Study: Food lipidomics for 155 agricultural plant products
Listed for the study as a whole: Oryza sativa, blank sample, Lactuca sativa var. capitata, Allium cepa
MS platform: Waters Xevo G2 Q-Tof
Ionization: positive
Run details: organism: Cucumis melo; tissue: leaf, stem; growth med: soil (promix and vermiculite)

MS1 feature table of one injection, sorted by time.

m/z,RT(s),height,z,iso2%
717.450,599,3.6e2,-,-
987.701,599,6.9e2,-,-
392.287,599,5.2e2,-,-
1021.878,599,4.7e2,-,-
183.147,600,7.2e2,-,-
690.489,600,6.8e2,-,-
712.497,600,6.0e2,-,-
427.380,600,5.3e2,-,-
710.472,600,4.9e2,-,-
190.949,600,4.4e2,-,-
129.102,600,7.0e2,-,-
768.756,600,6.4e2,-,-
693.440,600,5.4e2,-,-
901.835,600,5.2e2,-,-
188.954,600,1.0e3,-,-
199.167,600,6.1e2,-,-
758.569,600,5.6e2,-,-
716.517,600,4.8e2,-,-
810.780,600,3.5e2,-,-
147.931,601,1.2e3,-,-
754.739,601,9.7e2,-,-
151.120,601,8.6e2,-,-
171.146,601,5.8e2,-,-
872.571,601,5.6e2,-,-
167.035,601,4.0e2,-,-
149.927,601,8.5e2,-,-
689.511,601,8.2e2,-,-
782.560,601,5.0e2,-,-
824.777,601,3.2e2,-,-
769.737,601,4.5e2,-,-
810.755,601,4.3e2,-,-
908.511,601,3.8e2,-,-
1021.898,601,3.5e2,-,-
871.569,601,9.9e2,-,-
128.106,601,9.1e2,-,-
895.541,601,6.9e2,-,-
536.443,601,6.8e2,-,-
1008.881,601,5.8e2,1,-
714.498,601,5.5e2,-,-
689.475,601,4.2e2,-,-
170.154,601,3.3e2,-,-
279.154,602,3.7e2,-,-
188.961,602,6.0e2,-,-
139.123,602,5.0e2,-,-
778.535,602,3.9e2,-,-
757.553,602,3.4e2,-,-
997.884,602,3.4e2,-,-
129.108,602,3.3e2,-,-
898.842,602,1.3e3,-,-
188.957,602,8.1e2,-,-
893.514,602,5.4e2,-,-
920.864,602,4.9e2,-,-
171.149,602,4.8e2,-,-
195.123,602,4.6e2,-,-
907.514,602,4.6e2,-,-
409.387,602,3.7e2,-,-
536.437,603,9.2e2,1,-
151.124,603,5.4e2,-,-
689.496,603,4.6e2,-,-
125.111,603,3.1e2,-,-
149.023,603,1.1e3,-,-
712.487,603,6.5e2,-,-
392.288,603,5.0e2,-,-
118.087,603,4.5e2,-,-
156.136,603,4.2e2,-,-
756.550,603,4.2e2,-,-
932.837,603,7.7e2,-,-
894.841,603,5.7e2,-,-
183.150,604,8.9e2,-,-
573.478,604,3.9e2,-,-
409.378,604,4.6e2,-,-
768.753,604,3.8e2,-,-
888.861,604,3.2e2,-,-
894.513,604,1.1e3,-,-
693.450,604,4.2e2,-,-
206.153,604,3.0e2,-,-
690.499,604,6.5e2,-,-
758.584,604,4.5e2,-,-
996.880,604,3.5e2,-,-
158.151,604,3.1e2,-,-
545.498,605,4.3e2,-,-
996.907,605,4.5e2,1,-
756.557,605,4.0e2,-,-
155.114,605,6.6e2,-,-
171.143,605,6.2e2,-,-
125.112,605,3.3e2,-,-
125.107,605,1.0e3,-,-
892.526,605,3.9e2,-,-
689.494,606,4.2e2,-,-
409.371,606,3.2e2,-,-
149.931,606,1.2e3,-,-
1000.922,606,8.1e2,-,-
279.158,606,6.3e2,-,-
872.577,606,4.8e2,-,-
139.120,606,6.4e2,-,-
190.953,606,4.1e2,-,-
784.577,606,3.6e2,-,-
169.136,607,1.2e3,-,-
714.490,607,4.5e2,-,-
155.122,607,4.5e2,-,-
713.471,607,4.3e2,-,-
147.930,607,9.5e2,-,-
999.906,607,7.5e2,-,-
1001.916,607,5.2e2,-,-
207.158,607,4.0e2,-,-
537.447,607,3.6e2,-,-
183.150,608,8.4e2,-,-
960.891,608,6.8e2,-,-
895.556,608,3.6e2,-,-
710.484,608,3.3e2,-,-
1028.922,608,3.3e2,-,-
758.562,608,3.2e2,-,-
892.537,608,3.1e2,-,-
450.359,608,3.0e2,-,-
894.563,608,3.0e2,-,-
129.101,608,4.8e2,-,-
1058.972,608,3.5e2,-,-
1427.953,608,3.5e2,1,-
984.899,608,1.2e3,1,-
756.548,608,4.5e2,-,-
151.122,609,7.0e2,-,-
171.151,609,6.0e2,-,-
960.877,609,4.5e2,-,-
987.912,609,3.4e2,-,-
188.962,609,7.6e2,-,-
691.510,609,4.5e2,-,-
894.533,609,5.1e2,-,-
716.518,609,6.4e2,-,-
714.504,609,4.4e2,1,-
197.154,609,3.9e2,-,-
536.434,610,8.7e2,-,-
690.508,610,6.6e2,-,-
758.566,610,3.4e2,-,-
985.880,610,8.9e2,-,-
129.107,610,7.5e2,-,-
392.286,610,6.5e2,-,-
872.569,610,6.2e2,-,-
693.443,610,4.0e2,-,-
985.912,610,6.8e2,-,-
946.880,611,7.2e2,1,-
279.150,611,3.8e2,-,-
988.920,611,4.5e2,-,-
1026.933,611,3.2e2,-,-
118.086,611,3.0e2,-,-
690.494,611,6.3e2,-,-
153.129,611,3.0e2,-,-
871.579,612,8.2e2,-,-
884.839,612,5.8e2,-,-
908.877,612,7.5e2,-,-
156.140,612,4.0e2,-,-
986.920,612,3.8e2,-,-
690.482,612,3.5e2,-,-
1049.902,612,1.1e3,1,-
536.427,612,7.2e2,-,-
689.471,612,4.2e2,-,-
1050.938,612,3.2e2,-,-
198.159,612,3.2e2,-,-
207.165,613,3.0e2,-,-
111.092,613,1.3e3,-,-
1017.896,613,8.7e2,-,-
427.371,613,7.5e2,-,-
167.035,613,4.5e2,-,-
710.482,613,3.2e2,-,-
190.957,613,7.9e2,-,-
979.898,613,6.4e2,-,-
712.481,613,6.0e2,-,-
1091.933,613,5.1e2,-,-
758.561,614,3.3e2,-,-
1020.914,614,5.9e2,-,-
279.156,614,3.8e2,-,-
171.148,614,5.7e2,-,-
756.544,614,5.3e2,-,-
884.823,614,3.5e2,-,-
1065.749,614,7.2e2,-,-
886.845,614,6.9e2,-,-
156.138,614,6.4e2,-,-
1050.898,614,6.0e2,-,-
142.124,614,5.9e2,-,-
195.136,614,4.7e2,-,-
301.217,614,3.9e2,-,-
909.881,614,3.9e2,-,-
449.342,614,3.2e2,-,-
946.852,615,5.4e2,-,-
909.850,615,4.7e2,-,-
158.153,615,4.5e2,-,-
338.338,615,3.5e2,-,-
908.858,615,9.8e2,-,-
279.162,615,5.2e2,-,-
392.293,615,4.6e2,-,-
837.775,615,3.4e2,-,-
950.887,615,3.1e2,-,-
1049.910,615,1.5e3,-,-
199.167,615,6.5e2,-,-
1005.891,615,5.0e2,-,-
836.821,615,4.6e2,-,-
1046.931,615,3.8e2,-,-
718.555,615,3.3e2,-,-
758.550,615,3.0e2,-,-
1089.944,615,5.5e2,-,-
1092.956,615,4.1e2,-,-
